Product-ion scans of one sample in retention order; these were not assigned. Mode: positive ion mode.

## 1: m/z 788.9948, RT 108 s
strong (>30%): 788.9960
medium (5-30%): 104.1037 478.3325 496.3390 504.3543 541.3394 544.3361
weak (<5%): 339.2311 522.3438 546.3421

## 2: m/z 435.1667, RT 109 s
strong (>30%): 165.0363 183.0439 229.0018
medium (5-30%): 117.0116 147.0238 417.1546
weak (<5%): 135.0161 147.0149 379.1079

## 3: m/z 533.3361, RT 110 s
strong (>30%): 522.3541 533.3420
medium (5-30%): 104.1097 184.0737 328.2916 474.2670 485.2626 488.3020 504.3428
weak (<5%): 473.2575

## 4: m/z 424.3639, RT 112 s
strong (>30%): 407.3358 424.3605
medium (5-30%): 89.0595 133.0872 149.0242 177.1135 239.1473 304.2237 407.2589 407.2809

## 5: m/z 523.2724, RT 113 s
strong (>30%): 184.0734
medium (5-30%): 104.1071 124.9995 185.0762 504.3470 505.3485
weak (<5%): 86.0979 105.1105 339.2894 340.2925

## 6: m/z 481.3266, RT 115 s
strong (>30%): 340.2930 463.2991
medium (5-30%): 104.1069 124.9999 181.0237 184.0732 309.3022 339.2856 393.1609 420.2593

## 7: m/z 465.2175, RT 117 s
strong (>30%): 220.1233 235.1482 331.1438
medium (5-30%): 119.0840 197.0731 237.1642 259.0125 281.1086 299.1205 465.2206

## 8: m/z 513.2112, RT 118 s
strong (>30%): 457.1510
medium (5-30%): 513.2144
weak (<5%): 184.0734 185.0766 186.0767

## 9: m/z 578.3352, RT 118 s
strong (>30%): 88.1133 578.3331
medium (5-30%): 435.1683 457.1997 475.2104 518.2553 529.3244
weak (<5%): 228.9987 491.2391 533.2845

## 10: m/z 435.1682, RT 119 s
strong (>30%): 229.0033 435.1699
medium (5-30%): 83.0497 117.0092 147.0213 165.0324 183.0406 379.1104 417.1624
weak (<5%): 135.0212

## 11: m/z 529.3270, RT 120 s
strong (>30%): 529.3293
medium (5-30%): 104.1075 327.2852 445.2053 473.1255 492.3465 499.7867
weak (<5%): 86.1007 309.2112 409.1826

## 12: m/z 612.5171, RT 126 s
strong (>30%): 559.4700 577.4800 595.4890
medium (5-30%): 279.2299 391.3570 405.3712 435.3444 541.4570 612.5082
weak (<5%): 463.3765

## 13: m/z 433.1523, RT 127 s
strong (>30%): 433.1566
medium (5-30%): 147.1193 215.1426 223.0517 244.9966 271.2062 279.1124 321.0311 335.1743 377.0934

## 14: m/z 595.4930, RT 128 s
strong (>30%): 184.0739 498.0789 559.4788 560.4754 577.4895 595.4938
medium (5-30%): 508.3859 535.3693 577.4664 578.4819

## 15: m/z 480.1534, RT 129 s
strong (>30%): 207.0307 223.0636 225.0416 281.0509 297.0796
medium (5-30%): 299.0615 355.0738 371.0996 445.1227 463.1276

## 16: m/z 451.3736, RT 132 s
strong (>30%): 434.1561
medium (5-30%): 245.0061 295.1961 331.2402 451.3686
weak (<5%): 336.1826 355.2505 377.0911 378.0962

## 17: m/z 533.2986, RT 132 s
strong (>30%): 119.0853 120.0891
medium (5-30%): 121.0946 133.0631 184.0751 235.1492 237.1641 265.1358 399.2036 474.2681

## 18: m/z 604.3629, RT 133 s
strong (>30%): 604.3567
medium (5-30%): 74.0997 531.2733 546.3555 553.2347 553.2689
weak (<5%): 119.0915 441.3551 487.2743 587.3561

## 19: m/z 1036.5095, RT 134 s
strong (>30%): 531.2733 548.3004
medium (5-30%): 397.2002 1036.5100
weak (<5%): 119.0858 263.1297 307.1176 411.1839 547.2727

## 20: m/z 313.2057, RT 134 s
strong (>30%): 295.1949 313.2070
medium (5-30%): 91.0549 149.0227 205.0863 295.2355
weak (<5%): 56.9649 185.1121

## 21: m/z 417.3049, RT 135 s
strong (>30%): 297.1959 315.2003 357.2296
medium (5-30%): 295.1948 296.1947 313.2077 314.2064 315.2179 375.2378 375.2556

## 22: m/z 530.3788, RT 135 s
strong (>30%): 471.3030 530.3785
medium (5-30%): 341.3056 347.3135
weak (<5%): 86.0968 104.1074 131.0075 427.2812

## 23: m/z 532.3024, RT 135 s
strong (>30%): 119.0856 120.0882
medium (5-30%): 133.0634 134.0655 236.1507 307.1146 397.1974 398.2035 411.1832 473.2611

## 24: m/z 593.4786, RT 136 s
strong (>30%): 558.4598 593.4737
medium (5-30%): 390.3449 461.3659 463.3481 522.4250 533.2092 557.4509 575.4651 576.4691

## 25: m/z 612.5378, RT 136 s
strong (>30%): 559.4698 577.4792 595.4899
medium (5-30%): 279.2314 295.1935 391.3570 405.3717 435.3473 541.4598 552.4322

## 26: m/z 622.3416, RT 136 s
strong (>30%): 622.3349
medium (5-30%): 184.0782 323.2212 447.2137 459.2106 477.2231 562.3200 587.4855
weak (<5%): 104.1094 587.4513

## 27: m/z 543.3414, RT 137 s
strong (>30%): 543.3420
medium (5-30%): 104.1087 341.3031 473.1357 506.2922 506.3801 513.8154
weak (<5%): 373.1884 447.2820 506.3535

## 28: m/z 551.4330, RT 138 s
strong (>30%): 119.0859 238.1666 295.1938 534.2897 551.4354
medium (5-30%): 120.0899 184.0757 237.1646 309.1338 313.2029

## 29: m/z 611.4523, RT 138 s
strong (>30%): 280.2353 295.1953 313.2011 524.3694 551.4337 558.4655 576.4727 594.4817
medium (5-30%): 279.2314 404.3607

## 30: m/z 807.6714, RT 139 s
strong (>30%): 313.2073 551.4382 747.4193
medium (5-30%): 184.0762 295.1974 524.3622 525.3680 551.2176 687.3531 747.3796

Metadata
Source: Homo sapiens
This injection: material: plasma; clinical group: control
Project: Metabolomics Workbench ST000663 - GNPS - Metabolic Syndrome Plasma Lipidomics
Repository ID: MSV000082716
